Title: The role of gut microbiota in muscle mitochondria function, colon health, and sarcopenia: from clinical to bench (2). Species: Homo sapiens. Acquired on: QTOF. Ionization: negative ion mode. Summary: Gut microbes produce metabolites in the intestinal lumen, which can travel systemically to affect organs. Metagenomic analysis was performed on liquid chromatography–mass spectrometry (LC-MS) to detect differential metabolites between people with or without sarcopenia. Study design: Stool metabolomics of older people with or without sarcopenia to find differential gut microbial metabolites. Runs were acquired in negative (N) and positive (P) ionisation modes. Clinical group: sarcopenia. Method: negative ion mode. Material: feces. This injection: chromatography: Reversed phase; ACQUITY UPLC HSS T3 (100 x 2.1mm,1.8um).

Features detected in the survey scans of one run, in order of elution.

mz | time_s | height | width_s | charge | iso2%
500.912 | 569 | 3.6e2 | 7 | - | -
138.019 | 569 | 3.2e2 | 6 | - | -
199.850 | 569 | 3.1e2 | 18 | - | -
612.893 | 570 | 2.6e2 | 5 | - | -
482.250 | 571 | 3.8e2 | 5 | - | -
101.925 | 571 | 4.1e2 | 40 | - | -
211.170 | 572 | 4.5e2 | 4 | - | -
295.227 | 572 | 3.9e2 | 3 | - | -
983.989 | 575 | 3.3e2 | 31 | - | -
450.298 | 577 | 4.7e2 | 3 | - | -
295.227 | 578 | 7.3e2 | 7 | - | -
119.947 | 580 | 3.2e2 | 14 | - | -
538.326 | 580 | 3.0e2 | 5 | - | -
114.990 | 580 | 3.0e2 | 5 | - | -
227.201 | 581 | 5.0e2 | 12 | - | -
256.845 | 581 | 2.9e2 | 6 | - | -
537.323 | 581 | 9.0e2 | 8 | - | -
786.838 | 581 | 3.2e2 | 7 | - | -
535.307 | 581 | 2.9e2 | 4 | - | -
612.894 | 581 | 2.6e2 | 5 | - | -
253.794 | 582 | 3.3e2 | 9 | - | -
97.931 | 583 | 6.2e2 | 88 | - | -
515.206 | 584 | 4.6e2 | 4 | - | -
138.890 | 584 | 3.3e2 | 5 | - | -
212.910 | 584 | 5.1e2 | 93 | - | -
560.191 | 585 | 8.2e2 | 3 | - | -
773.567 | 585 | 7.1e2 | 3 | 1 | -
457.291 | 586 | 5.5e2 | 5 | - | -
433.248 | 586 | 5.3e2 | 5 | - | -
211.000 | 586 | 3.1e2 | 9 | - | -
174.966 | 587 | 3.1e2 | 12 | - | -
387.229 | 588 | 4.9e2 | 3 | - | -
59.015 | 588 | 4.3e2 | 3 | - | -
227.200 | 588 | 3.5e2 | 4 | - | -
249.963 | 588 | 2.5e2 | 4 | - | -
256.846 | 589 | 3.0e2 | 3 | - | -
381.261 | 589 | 1.1e3 | 6 | - | -
138.890 | 590 | 4.2e2 | 4 | - | -
435.232 | 590 | 3.8e2 | 5 | - | -
103.977 | 590 | 7.7e2 | 27 | - | -
621.505 | 591 | 1.2e3 | 3 | 1 | -
357.216 | 591 | 9.3e2 | 5 | - | -
153.868 | 591 | 7.9e2 | 36 | - | -
399.183 | 591 | 5.9e2 | 4 | - | -
197.962 | 592 | 5.4e2 | 105 | - | -
439.175 | 592 | 4.5e2 | 5 | - | -
101.925 | 592 | 3.8e2 | 4 | - | -
155.865 | 592 | 5.8e2 | 136 | - | -
199.850 | 593 | 4.0e2 | 5 | - | -
82.954 | 593 | 2.8e2 | 5 | - | -
375.289 | 595 | 3.5e2 | 6 | - | -
101.002 | 595 | 3.4e2 | 4 | - | -
201.906 | 596 | 7.7e2 | 37 | - | -
141.016 | 596 | 5.0e2 | 25 | - | -
382.295 | 596 | 3.9e2 | 2 | - | -
358.251 | 596 | 3.5e2 | 2 | - | -
225.926 | 596 | 3.1e2 | 3 | - | -
211.000 | 597 | 3.0e2 | 6 | - | -
227.201 | 598 | 7.7e2 | 18 | - | -
311.167 | 598 | 3.2e2 | 3 | - | -
213.186 | 600 | 7.3e2 | 6 | - | -
101.925 | 602 | 3.1e2 | 8 | - | -
265.147 | 602 | 5.6e2 | 7 | - | -
628.871 | 603 | 2.4e2 | 5 | - | -
256.845 | 604 | 3.7e2 | 35 | - | -
786.838 | 605 | 3.4e2 | 10 | - | -
83.931 | 605 | 2.9e2 | 3 | - | -
333.219 | 606 | 8.8e2 | 3 | - | -
379.246 | 606 | 5.3e2 | 3 | - | -
382.219 | 606 | 4.8e2 | 2 | - | -
335.217 | 606 | 3.3e2 | 2 | - | -
235.820 | 606 | 2.7e2 | 8 | - | -
213.186 | 607 | 4.6e2 | 3 | - | -
255.791 | 608 | 3.7e2 | 19 | - | -
271.226 | 610 | 4.5e2 | 3 | - | -
101.925 | 611 | 3.5e2 | 16 | - | -
241.216 | 611 | 3.6e2 | 5 | - | -
174.967 | 611 | 3.0e2 | 2 | - | -
217.854 | 613 | 3.3e2 | 13 | - | -
507.313 | 614 | 7.6e2 | 8 | - | -
155.865 | 614 | 4.6e2 | 21 | - | -
114.990 | 615 | 3.1e2 | 5 | - | -
445.330 | 616 | 2.4e2 | 5 | - | -
216.853 | 618 | 1.1e3 | 51 | - | -
235.820 | 618 | 3.2e2 | 5 | - | -
210.999 | 621 | 3.0e2 | 6 | - | -
413.289 | 624 | 7.7e2 | 3 | - | -
389.245 | 624 | 7.1e2 | 3 | - | -
301.216 | 625 | 7.8e2 | 3 | - | -
253.793 | 629 | 6.8e2 | 20 | - | -
255.791 | 630 | 5.4e2 | 24 | - | -
162.914 | 631 | 2.8e2 | 4 | - | -
101.925 | 634 | 4.4e2 | 13 | - | -
307.203 | 635 | 6.4e2 | 3 | - | -
334.222 | 635 | 5.5e2 | 4 | - | -
199.850 | 636 | 5.2e2 | 43 | - | -
236.817 | 636 | 6.3e2 | 17 | - | -
235.819 | 636 | 3.8e2 | 16 | - | -
227.201 | 637 | 8.3e2 | 5 | - | -
249.963 | 638 | 3.9e2 | 43 | - | -
153.868 | 638 | 3.6e2 | 5 | - | -
284.267 | 638 | 4.4e2 | 8 | - | -
114.990 | 640 | 3.5e2 | 7 | - | -
599.365 | 642 | 7.5e2 | 15 | - | -
156.944 | 642 | 3.6e2 | 10 | - | -
654.304 | 642 | 3.0e2 | 10 | - | -
258.864 | 642 | 2.9e2 | 2 | - | -
212.911 | 644 | 3.2e2 | 11 | - | -
327.232 | 645 | 4.9e2 | 3 | - | -
253.217 | 649 | 5.4e2 | 2 | - | -
114.990 | 651 | 3.0e2 | 4 | - | -
786.838 | 651 | 2.7e2 | 8 | - | -
311.168 | 651 | 7.4e2 | 29 | - | -
253.793 | 653 | 3.8e2 | 7 | - | -
303.231 | 655 | 6.5e2 | 3 | - | -
325.183 | 655 | 2.8e2 | 8 | - | -
241.216 | 658 | 5.7e2 | 3 | - | -
174.966 | 659 | 3.1e2 | 5 | - | -
199.850 | 660 | 4.3e2 | 30 | - | -
481.297 | 661 | 4.0e2 | 15 | - | -
84.938 | 662 | 3.1e2 | 5 | - | -
365.245 | 663 | 7.9e2 | 3 | - | -
367.243 | 663 | 3.6e2 | 2 | - | -
159.919 | 663 | 3.4e2 | 25 | - | -
162.913 | 664 | 5.8e2 | 31 | - | -
156.944 | 664 | 5.3e2 | 36 | - | -
113.926 | 664 | 5.0e2 | 30 | - | -
160.938 | 664 | 4.2e2 | 6 | - | -
258.863 | 667 | 4.6e2 | 31 | - | -
174.967 | 670 | 3.6e2 | 16 | - | -
114.990 | 670 | 3.1e2 | 4 | - | -
786.838 | 672 | 2.9e2 | 6 | - | -
253.794 | 674 | 4.6e2 | 8 | - | -
153.868 | 675 | 3.6e2 | 3 | - | -
114.989 | 677 | 3.1e2 | 16 | - | -
786.838 | 679 | 2.9e2 | 5 | - | -
469.912 | 680 | 2.9e2 | 11 | - | -
159.919 | 683 | 2.6e2 | 5 | - | -
325.183 | 684 | 7.1e2 | 27 | - | -
465.302 | 684 | 5.7e2 | 25 | - | -
339.199 | 685 | 4.0e2 | 14 | - | -
190.944 | 686 | 3.2e2 | 3 | - | -
153.868 | 688 | 3.0e2 | 4 | - | -
364.937 | 690 | 7.7e2 | 123 | - | -
499.916 | 690 | 6.2e2 | 135 | - | -
112.931 | 690 | 2.6e2 | 5 | - | -
226.978 | 690 | 7.6e2 | 69 | - | -
268.953 | 691 | 9.8e2 | 129 | - | -
305.247 | 691 | 5.5e2 | 3 | - | -
258.863 | 692 | 4.3e2 | 23 | - | -
160.938 | 692 | 3.8e2 | 6 | - | -
469.912 | 692 | 3.1e2 | 6 | - | -
138.891 | 692 | 2.8e2 | 3 | - | -
97.932 | 693 | 3.3e2 | 6 | - | -
156.944 | 694 | 5.6e2 | 9 | - | -
355.156 | 694 | 4.7e2 | 2 | - | -
162.913 | 694 | 3.9e2 | 4 | - | -
339.199 | 696 | 3.2e2 | 5 | - | -
469.911 | 698 | 2.8e2 | 5 | - | -
768.861 | 701 | 4.1e2 | 214 | - | -
770.861 | 701 | 4.4e2 | 140 | - | -
160.938 | 702 | 3.8e2 | 11 | - | -
284.931 | 703 | 6.1e2 | 114 | - | -
955.968 | 704 | 3.3e2 | 3 | - | -
110.984 | 705 | 9.4e2 | 98 | - | -
500.912 | 705 | 5.1e2 | 91 | - | -
786.839 | 706 | 3.1e2 | 16 | - | -
363.941 | 707 | 9.5e2 | 154 | - | -
1036.991 | 707 | 6.6e2 | 234 | - | -
114.990 | 707 | 4.3e2 | 16 | - | -
381.172 | 709 | 4.2e2 | 2 | - | -
469.911 | 710 | 3.0e2 | 6 | - | -
204.970 | 711 | 5.9e2 | 103 | - | -
529.866 | 711 | 5.8e2 | 150 | - | -
60.988 | 713 | 5.6e2 | 69 | - | -
469.911 | 713 | 2.4e2 | 3 | - | -
650.865 | 714 | 5.3e2 | 191 | - | -
514.891 | 714 | 1.1e3 | 188 | - | -
307.263 | 715 | 1.0e3 | 4 | - | -
249.963 | 717 | 4.3e2 | 84 | - | -
190.944 | 718 | 3.2e2 | 6 | - | -
634.888 | 720 | 5.6e2 | 195 | - | -
612.893 | 720 | 4.6e2 | 121 | - | -
656.881 | 721 | 2.9e2 | 4 | - | -
520.908 | 722 | 9.7e2 | 144 | - | -
154.943 | 723 | 4.2e2 | 3 | - | -
103.977 | 724 | 1.0e3 | 5 | - | -
119.947 | 724 | 9.5e2 | 2 | - | -
197.962 | 724 | 8.9e2 | 3 | - | -
485.280 | 724 | 6.7e2 | 2 | - | -
156.944 | 724 | 6.6e2 | 3 | - | -
79.958 | 724 | 6.3e2 | 5 | - | -
97.932 | 724 | 5.7e2 | 2 | - | -
389.266 | 725 | 9.5e2 | 3 | - | -
471.268 | 725 | 4.2e2 | 2 | - | -
138.019 | 726 | 5.3e2 | 2 | - | -
445.253 | 726 | 4.7e2 | 2 | - | -
181.071 | 726 | 4.1e2 | 12 | - | -
493.292 | 726 | 9.6e2 | 4 | - | -
509.287 | 726 | 6.1e2 | 3 | - | -
351.250 | 726 | 5.5e2 | 2 | - | -
255.232 | 726 | 5.5e2 | 16 | - | -
467.277 | 726 | 3.2e2 | 2 | - | -
365.030 | 727 | 9.3e2 | 2 | - | -
269.248 | 728 | 1.1e3 | 11 | - | -
538.996 | 728 | 6.6e2 | 8 | - | -
316.978 | 728 | 4.7e2 | 9 | - | -
346.011 | 728 | 1.0e3 | 2 | - | -
254.997 | 728 | 5.7e2 | 2 | - | -
599.005 | 729 | 9.4e2 | 2 | - | -
361.988 | 729 | 8.9e2 | 9 | - | -
756.994 | 729 | 5.9e2 | 3 | - | -
412.986 | 729 | 5.0e2 | 4 | - | -
174.992 | 729 | 7.5e2 | 5 | - | -
334.974 | 729 | 6.3e2 | 9 | - | -
694.960 | 729 | 6.1e2 | 3 | - | -
618.975 | 729 | 4.0e2 | 4 | - | -
492.962 | 729 | 2.8e2 | 2 | - | -
156.982 | 730 | 8.6e2 | 7 | - | -
866.928 | 730 | 5.5e2 | 2 | - | -
634.950 | 730 | 4.9e2 | 4 | - | -
774.966 | 730 | 4.3e2 | 2 | - | -
930.957 | 730 | 4.3e2 | 2 | - | -
476.963 | 730 | 4.2e2 | 4 | - | -
982.899 | 730 | 4.0e2 | 2 | - | -
354.938 | 730 | 2.5e2 | 3 | - | -
790.943 | 730 | 8.6e2 | 4 | - | -
238.969 | 730 | 8.1e2 | 5 | - | -
710.937 | 730 | 5.8e2 | 3 | - | -
129.023 | 730 | 5.2e2 | 5 | - | -
396.958 | 730 | 4.5e2 | 4 | - | -
428.962 | 730 | 4.1e2 | 6 | - | -
652.924 | 730 | 3.7e2 | 3 | - | -
632.955 | 731 | 9.2e2 | 4 | - | -
175.963 | 731 | 8.2e2 | 6 | - | -
414.929 | 731 | 8.0e2 | 4 | - | -
568.925 | 731 | 6.8e2 | 3 | - | -
570.920 | 731 | 5.3e2 | 3 | - | -
386.892 | 731 | 4.9e2 | 5 | - | -
415.907 | 731 | 4.7e2 | 7 | - | -
696.980 | 731 | 4.6e2 | 4 | - | -
202.988 | 731 | 3.0e2 | 3 | - | -
270.974 | 731 | 8.8e2 | 13 | - | -
388.888 | 731 | 5.3e2 | 6 | - | -
370.918 | 731 | 5.3e2 | 7 | - | -
554.945 | 731 | 5.3e2 | 5 | - | -
650.930 | 731 | 5.2e2 | 3 | - | -
510.906 | 731 | 3.6e2 | 8 | - | -
588.894 | 731 | 3.2e2 | 2 | - | -
240.968 | 731 | 3.2e2 | 3 | - | -
474.967 | 732 | 1.0e3 | 6 | - | -
368.922 | 732 | 7.1e2 | 6 | - | -
131.973 | 732 | 5.4e2 | 7 | - | -
239.946 | 732 | 4.9e2 | 6 | - | -
177.957 | 732 | 4.5e2 | 3 | - | -
174.016 | 732 | 3.4e2 | 5 | - | -
413.912 | 732 | 6.3e2 | 7 | - | -
381.958 | 732 | 4.9e2 | 9 | - | -
379.961 | 733 | 9.1e2 | 9 | - | -
212.927 | 733 | 8.6e2 | 9 | - | -
231.978 | 733 | 5.3e2 | 7 | - | -
221.025 | 733 | 3.9e2 | 6 | - | -
204.000 | 733 | 9.1e2 | 11 | - | -
372.885 | 733 | 4.7e2 | 9 | - | -
194.989 | 733 | 2.7e2 | 6 | - | -
352.917 | 734 | 1.0e3 | 9 | - | -
176.985 | 734 | 6.7e2 | 14 | - | -
263.035 | 734 | 3.9e2 | 4 | - | -
274.917 | 734 | 7.0e2 | 10 | - | -
214.896 | 735 | 7.5e2 | 8 | - | -
350.947 | 735 | 4.9e2 | 12 | - | -
151.918 | 735 | 3.4e2 | 5 | - | -
151.061 | 735 | 3.0e2 | 4 | - | -
103.977 | 736 | 6.2e2 | 7 | - | -
370.889 | 736 | 5.3e2 | 6 | - | -
61.989 | 736 | 1.1e3 | 7 | - | -
254.949 | 736 | 9.4e2 | 9 | - | -
276.931 | 736 | 6.5e2 | 8 | - | -
213.906 | 736 | 6.0e2 | 6 | - | -
212.902 | 736 | 5.1e2 | 9 | - | -
114.949 | 736 | 3.7e2 | 8 | - | -
186.886 | 737 | 5.7e2 | 8 | - | -
770.861 | 737 | 2.5e2 | 3 | - | -
127.873 | 737 | 5.4e2 | 11 | - | -
206.974 | 737 | 4.9e2 | 4 | - | -
159.940 | 737 | 4.6e2 | 4 | - | -
188.883 | 738 | 5.8e2 | 7 | - | -
129.870 | 738 | 5.1e2 | 7 | - | -
215.901 | 738 | 4.9e2 | 4 | - | -
119.947 | 738 | 4.7e2 | 22 | - | -
242.920 | 738 | 3.6e2 | 3 | - | -
201.957 | 738 | 9.0e2 | 5 | - | -
240.924 | 738 | 8.7e2 | 5 | - | -
172.830 | 739 | 3.6e2 | 3 | - | -
529.868 | 739 | 3.5e2 | 4 | - | -
178.951 | 739 | 5.0e2 | 8 | - | -
101.002 | 739 | 3.5e2 | 8 | - | -
167.904 | 739 | 2.8e2 | 4 | - | -
189.861 | 740 | 1.1e3 | 3 | - | -
191.858 | 740 | 9.8e2 | 4 | - | -
194.955 | 740 | 8.9e2 | 11 | - | -
216.880 | 740 | 8.3e2 | 3 | - | -
150.938 | 740 | 5.2e2 | 7 | - | -
170.833 | 740 | 5.1e2 | 4 | - | -
148.968 | 740 | 5.1e2 | 10 | - | -
168.834 | 740 | 4.0e2 | 4 | - | -
145.865 | 740 | 1.0e3 | 3 | - | -
141.937 | 740 | 6.3e2 | 4 | - | -
218.876 | 740 | 5.4e2 | 3 | - | -
147.861 | 740 | 4.5e2 | 2 | - | -
202.941 | 740 | 2.9e2 | 7 | - | -
135.896 | 741 | 5.5e2 | 7 | - | -
179.910 | 741 | 5.4e2 | 2 | - | -
193.854 | 741 | 3.4e2 | 2 | - | -
168.913 | 741 | 1.1e3 | 5 | - | -
259.816 | 741 | 8.4e2 | 2 | - | -
170.910 | 741 | 6.6e2 | 7 | - | -
188.857 | 741 | 5.8e2 | 14 | - | -
166.835 | 742 | 1.1e3 | 5 | - | -
94.981 | 742 | 4.8e2 | 5 | - | -
94.925 | 742 | 4.4e2 | 2 | - | -
190.853 | 742 | 9.5e2 | 5 | - | -
955.968 | 742 | 8.7e2 | 5 | - | -
158.847 | 742 | 8.1e2 | 10 | - | -
171.889 | 742 | 7.3e2 | 4 | - | -
92.928 | 742 | 5.8e2 | 4 | - | -
172.881 | 742 | 5.7e2 | 15 | - | -
182.930 | 742 | 2.8e2 | 2 | - | -
193.815 | 743 | 1.2e3 | 6 | - | -
198.808 | 743 | 7.3e2 | 5 | - | -
216.853 | 743 | 6.8e2 | 8 | - | -
144.870 | 743 | 5.6e2 | 2 | - | -
173.886 | 743 | 5.3e2 | 3 | - | -
196.811 | 743 | 5.1e2 | 19 | - | -
208.825 | 743 | 4.0e2 | 6 | - | -
192.848 | 743 | 3.6e2 | 3 | - | -
230.904 | 743 | 2.9e2 | 3 | - | -
97.932 | 743 | 8.5e2 | 13 | - | -
243.790 | 743 | 5.3e2 | 8 | - | -
232.873 | 743 | 3.4e2 | 12 | - | -
198.907 | 744 | 1.1e3 | 16 | - | -
253.846 | 744 | 3.7e2 | 9 | - | -
295.736 | 744 | 3.3e2 | 3 | - | -
280.866 | 744 | 2.7e2 | 4 | - | -
241.793 | 744 | 7.2e2 | 10 | - | -
217.869 | 744 | 5.4e2 | 4 | - | -
201.904 | 744 | 4.1e2 | 13 | - | -
268.953 | 744 | 2.9e2 | 11 | - | -
184.885 | 744 | 2.6e2 | 4 | - | -
216.881 | 745 | 6.6e2 | 7 | - | -
115.921 | 745 | 5.1e2 | 10 | - | -
197.930 | 745 | 4.6e2 | 17 | - | -
245.895 | 745 | 9.3e2 | 5 | - | -
218.874 | 745 | 4.5e2 | 8 | - | -
294.853 | 745 | 2.7e2 | 5 | - | -
178.951 | 746 | 3.2e2 | 5 | - | -
199.851 | 746 | 3.1e2 | 5 | - | -
179.910 | 747 | 3.3e2 | 7 | - | -
157.863 | 747 | 4.3e2 | 10 | - | -
154.869 | 747 | 2.8e2 | 7 | - | -
141.017 | 748 | 5.7e2 | 12 | - | -
141.937 | 748 | 4.5e2 | 6 | - | -
201.835 | 748 | 4.1e2 | 10 | - | -
173.013 | 748 | 3.0e2 | 3 | - | -
201.956 | 749 | 2.7e2 | 5 | - | -
148.968 | 750 | 4.6e2 | 12 | - | -
217.868 | 751 | 4.0e2 | 4 | - | -
177.845 | 751 | 8.5e2 | 14 | - | -
181.838 | 751 | 3.6e2 | 9 | - | -
981.016 | 751 | 3.1e2 | 6 | - | -
363.941 | 751 | 2.9e2 | 9 | - | -
181.937 | 751 | 2.7e2 | 4 | - | -
223.848 | 752 | 9.3e2 | 13 | - | -
185.876 | 752 | 3.5e2 | 8 | - | -
146.966 | 753 | 1.1e3 | 15 | - | -
201.889 | 753 | 3.9e2 | 10 | - | -
59.015 | 753 | 3.4e2 | 9 | - | -
184.885 | 753 | 3.4e2 | 9 | - | -
255.233 | 754 | 3.6e2 | 2 | - | -
200.905 | 754 | 3.5e2 | 7 | - | -
217.863 | 754 | 3.5e2 | 4 | - | -
145.863 | 754 | 3.1e2 | 6 | - | -
92.929 | 755 | 3.5e2 | 7 | - | -
161.843 | 755 | 2.9e2 | 5 | - | -
203.887 | 755 | 2.6e2 | 2 | - | -
189.957 | 755 | 3.9e2 | 8 | - | -
186.883 | 756 | 3.2e2 | 5 | - | -
179.841 | 757 | 8.6e2 | 12 | - | -
249.977 | 757 | 3.5e2 | 9 | - | -
125.874 | 757 | 7.6e2 | 11 | - | -
250.846 | 761 | 4.4e2 | 10 | - | -
390.774 | 761 | 3.9e2 | 10 | - | -
260.873 | 761 | 2.9e2 | 4 | - | -
271.835 | 761 | 3.2e2 | 8 | - | -
368.790 | 762 | 6.8e2 | 17 | - | -
183.877 | 762 | 4.6e2 | 39 | - | -
200.945 | 762 | 3.7e2 | 6 | - | -
488.737 | 762 | 3.6e2 | 5 | - | -
150.938 | 762 | 7.9e2 | 23 | - | -
243.844 | 762 | 7.5e2 | 19 | - | -
